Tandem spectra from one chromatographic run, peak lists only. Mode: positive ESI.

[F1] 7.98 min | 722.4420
(722.4418,100) (720.4286,3) (719.9405,6) (719.4290,13) (613.4790,3) (578.5224,9) (350.2680,3) (312.2998,13) (311.2948,49) (221.1410,3) (199.0984,4) (175.0967,3) (144.0661,9) (133.0833,16)

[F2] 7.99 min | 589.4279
(589.4301,100) (558.0179,3) (349.1887,3) (311.2951,8)

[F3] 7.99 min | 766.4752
(766.4659,100) (764.4450,2) (763.9600,5) (763.4627,6) (415.2530,3) (312.2990,12) (311.2946,34) (311.2511,2) (177.1124,3) (175.0983,3) (133.0836,6) (89.0604,4)

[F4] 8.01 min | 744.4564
(744.4552,100) (741.9490,5) (741.4490,6) (636.4658,3) (635.4575,5) (525.2800,4) (481.2611,3) (423.2406,4) (393.2065,4) (312.2961,9) (311.2959,54) (177.1082,7) (175.0958,3) (133.0848,10) (89.0580,4)

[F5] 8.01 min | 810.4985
(810.4943,100) (808.5119,3) (808.4579,3) (807.9825,7) (807.4806,7) (788.4800,2) (744.4501,2) (722.4429,4) (569.3091,2) (481.2465,2) (437.2324,2) (331.1779,2) (313.3018,2) (312.2957,13) (311.2946,43) (177.1122,3) (133.0854,10) (113.0610,2) (89.0588,7) (87.0467,3)

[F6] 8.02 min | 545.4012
(545.4038,100) (311.2920,5)

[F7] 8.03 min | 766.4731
(766.4681,100) (764.4558,2) (763.9559,8) (763.4609,9) (744.4501,1) (741.3759,2) (678.9011,1) (569.3038,2) (525.2899,3) (482.2711,2) (481.2580,4) (393.2152,3) (375.1990,2) (313.3040,1) (312.2984,8) (311.2936,38) (287.1514,2) (243.1214,2) (217.1032,1) (177.1122,4) (137.0575,2) (133.0853,12) (97.1017,2) (89.0606,5)

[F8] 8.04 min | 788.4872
(788.4812,100) (786.4578,2) (785.9752,7) (785.4734,6) (766.9761,1) (766.4755,2) (700.9418,1) (525.2938,2) (481.2589,3) (437.2382,2) (345.2423,1) (313.2933,1) (312.2999,9) (311.2943,40) (177.1110,4) (133.0847,8) (89.0586,3)

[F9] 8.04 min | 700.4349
(700.4301,100) (698.4133,3) (697.9150,7) (697.4223,5) (481.2643,3) (437.2362,3) (312.2994,9) (311.2948,41) (177.1139,3) (155.0712,4) (133.0845,7) (89.0598,3)

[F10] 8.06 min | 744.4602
(744.4538,100) (742.9585,3) (742.4540,2) (741.9521,6) (741.4446,5) (678.8973,1) (525.2874,1) (507.2755,1) (481.2586,1) (438.2386,1) (437.2343,3) (393.2094,2) (331.1802,1) (312.2992,8) (311.2930,39) (287.1506,1) (267.2646,1) (243.1221,1) (177.1099,1) (155.0731,1) (137.0600,2) (133.0871,9) (111.0413,3) (89.0596,4) (87.0451,2)

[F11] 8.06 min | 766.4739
(766.4681,100) (764.9714,2) (764.4617,3) (763.9632,5) (763.4595,6) (755.9656,1) (722.9371,1) (722.4442,1) (569.3154,2) (525.2828,2) (483.2392,2) (481.2619,2) (437.2356,2) (393.2036,2) (312.2982,9) (311.2946,40) (305.1543,2) (267.2700,1) (193.1235,2) (177.1124,4) (175.1103,2) (144.0784,1) (133.0861,12) (131.0710,2) (113.0597,1) (89.0585,4)

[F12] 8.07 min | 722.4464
(722.4429,100) (720.4307,2) (719.9354,6) (719.4324,7) (656.9102,1) (578.5191,2) (577.5186,1) (481.2631,1) (437.2382,2) (415.2580,1) (375.2043,2) (312.2981,7) (311.2964,33) (177.1116,2) (133.0859,6) (89.0611,3) (87.0429,2)

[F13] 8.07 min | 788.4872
(788.4815,100) (786.9819,2) (786.4838,2) (785.9762,7) (785.4749,7) (785.4229,1) (766.9690,1) (741.3883,1) (722.9430,2) (722.4466,1) (700.4333,2) (653.3436,1) (641.3348,2) (525.2900,2) (481.2644,2) (437.2370,1) (419.2269,1) (393.2102,1) (349.1847,3) (331.1771,1) (313.2997,2) (312.2970,9) (311.2952,40) (305.1592,1) (287.1474,2) (177.1109,2) (133.0866,8) (89.0614,3)

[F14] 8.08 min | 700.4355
(700.4293,100) (698.4205,2) (697.9238,4) (697.4277,5) (481.2622,2) (331.1765,2) (312.2963,9) (311.2953,41) (177.1110,3) (155.0716,2) (133.0874,5) (109.0994,2) (89.0605,3)

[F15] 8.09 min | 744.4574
(744.4542,100) (742.9451,2) (742.4507,3) (741.9496,6) (741.4479,4) (722.4456,2) (678.9127,1) (509.3805,1) (507.2913,1) (481.2583,2) (437.2375,1) (419.2245,1) (375.2102,1) (349.1859,1) (331.1748,2) (312.2983,9) (311.2946,36) (305.1598,1) (287.1524,2) (261.1258,1) (243.1230,1) (177.1104,3) (155.0700,1) (133.0861,6) (111.0464,1) (89.0620,2) (89.0443,1) (87.0450,1)

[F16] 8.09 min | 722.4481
(722.4413,100) (720.4277,3) (719.9399,6) (719.4304,8) (697.3653,1) (578.5273,3) (577.5211,1) (481.2655,2) (437.2335,2) (419.2279,3) (394.2167,1) (313.2968,1) (312.2977,9) (311.2944,41) (309.2820,1) (177.1113,4) (155.0698,3) (133.0872,7) (89.0616,4)

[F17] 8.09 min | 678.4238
(678.4167,100) (676.4055,3) (675.4091,5) (393.2135,3) (313.3005,4) (312.2989,13) (311.2941,59) (243.1289,2) (199.0921,4) (177.1087,5) (134.0904,4) (133.0846,6) (89.0606,5)

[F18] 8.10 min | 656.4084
(656.4023,100) (653.8756,3) (653.3995,5) (313.3028,6) (312.2959,7) (311.2951,51) (133.0863,5) (89.0585,5)

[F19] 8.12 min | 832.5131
(832.5070,100) (830.5009,5) (830.0026,4) (829.4996,8) (810.9967,2) (810.4911,2) (788.9829,3) (788.4846,3) (767.4560,2) (766.9661,3) (766.4703,3) (744.9580,3) (744.4565,5) (722.9509,2) (722.4438,2) (569.3156,2) (525.2899,3) (481.2598,2) (375.1896,2) (349.1887,2) (313.2974,2) (312.2995,14) (311.2949,42) (283.1695,1) (133.0870,9) (89.0597,4) (87.0434,2)

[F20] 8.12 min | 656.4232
(654.3980,8) (653.8997,10) (653.3989,18) (653.3514,5) (312.2967,23) (311.2954,100) (243.1225,5) (177.1111,7) (133.0832,14) (89.0595,14) (87.0447,7)

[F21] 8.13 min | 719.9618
(717.4805,18) (579.5363,3) (578.5215,6) (577.5208,22) (481.2571,4) (437.2340,3) (312.2983,19) (311.2939,100) (311.2362,3) (243.1262,3) (177.1125,6) (175.0957,3) (155.0673,4) (133.0851,14) (89.0601,7)

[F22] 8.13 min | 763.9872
(761.4994,9) (679.4261,2) (678.9200,2) (678.4168,2) (481.2563,3) (437.2362,5) (313.3025,3) (312.2972,18) (311.2944,100) (311.2365,2) (261.1292,2) (217.1069,2) (177.1110,3) (133.0863,12) (117.0948,2) (111.0412,3) (89.0627,2)

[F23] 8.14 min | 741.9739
(481.2666,3) (437.2383,5) (393.2050,3) (375.2007,3) (371.2295,2) (331.1786,3) (312.2982,26) (311.2943,100) (287.1495,4) (267.2757,3) (243.1236,2) (199.0950,3) (177.1129,6) (133.0855,19) (89.0607,12)

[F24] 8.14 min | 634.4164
(632.4462,12) (632.4100,8) (631.8809,8) (631.4442,22) (631.3870,21) (312.2967,42) (311.2950,100) (177.1105,7) (133.0847,22) (89.0606,8) (87.0443,11)

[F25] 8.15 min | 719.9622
(717.4789,11) (656.4030,3) (578.5242,7) (577.5222,21) (481.2657,3) (437.2382,2) (394.2230,3) (375.2040,2) (331.1718,3) (312.2961,19) (311.2941,100) (287.1494,6) (261.1351,3) (239.1539,2) (177.1111,7) (155.0645,2) (133.0856,13) (131.0683,3) (113.0592,3) (89.0604,4) (87.0444,3)

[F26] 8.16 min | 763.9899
(761.5034,13) (722.9452,3) (701.4388,3) (678.4179,5) (437.2379,3) (415.2516,3) (313.3015,4) (312.2974,28) (311.2952,100) (287.1487,4) (243.1251,3) (177.1115,6) (133.0873,14) (131.0677,4) (89.0600,7)

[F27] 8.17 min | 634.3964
(634.3911,100) (632.8704,6) (632.4413,5) (631.8798,9) (631.4411,13) (631.3778,15) (463.2501,4) (349.1833,9) (312.2966,11) (311.2946,62) (243.1220,6) (133.0847,19) (89.0609,5)

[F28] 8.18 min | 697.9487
(375.1988,3) (349.1821,3) (331.1731,3) (312.3002,23) (311.2950,100) (243.1217,3) (177.1097,5) (133.0870,16) (89.0596,5)

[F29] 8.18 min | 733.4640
(730.9382,7) (701.9373,14) (701.4384,15) (700.9348,26) (700.4310,28) (686.3895,9) (678.9144,10) (678.3982,9) (553.2678,6) (312.2963,15) (311.2952,100) (133.0909,5)

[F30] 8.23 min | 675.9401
(673.4481,7) (673.4113,5) (634.3881,7) (312.2948,19) (311.2940,100) (133.0878,9) (89.0623,6)

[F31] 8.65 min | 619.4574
(602.0199,3) (559.0179,3) (558.0175,38) (541.0084,10) (540.0070,100) (495.9994,3) (478.9890,4) (477.9905,40) (475.9923,19) (457.9834,6) (455.9869,15) (415.9718,15) (413.9754,12) (411.9866,2) (395.9664,3) (393.9718,20) (391.9778,3) (373.9638,3) (371.9661,3) (353.9564,5) (351.9605,6) (349.9644,3) (331.9541,9) (329.9580,2) (290.9275,3) (289.9416,5) (287.9482,4) (269.9375,4)

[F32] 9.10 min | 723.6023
(723.5994,100) (579.5322,4) (578.5255,4)

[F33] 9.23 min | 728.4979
(728.5019,100) (725.8273,4)

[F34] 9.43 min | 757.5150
(757.5173,100) (755.4601,13) (621.4205,5) (389.2528,5) (331.2102,5) (184.0676,4)

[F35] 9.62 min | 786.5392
(786.5385,100) (563.3850,6) (389.2569,7) (117.0882,5)

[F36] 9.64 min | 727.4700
(727.4703,100) (704.9689,6) (704.4734,8) (591.5352,6)

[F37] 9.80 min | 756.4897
(756.4905,100) (707.4510,6)

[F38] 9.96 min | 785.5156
(785.5164,100) (762.5287,6) (649.4243,6) (591.3719,5) (533.3225,5) (417.2512,6) (87.0456,6)

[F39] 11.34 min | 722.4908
(686.4384,17) (686.3929,3) (685.4368,53) (665.4603,5) (664.4542,39) (663.4521,77) (609.3992,8) (608.3932,38) (607.3912,100) (553.3351,8) (552.3321,30) (551.3301,99) (497.2712,6) (496.2700,28) (495.2672,71) (440.2044,3) (439.2081,11)

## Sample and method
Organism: Leptospira
Acquired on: maXis
Medium: medium with vitamin B12
Strain: Manilae
Method: C18 LC-MS/MS positive mode, maXis
Project: Leptospira-media-test
Keywords: Leptospira media
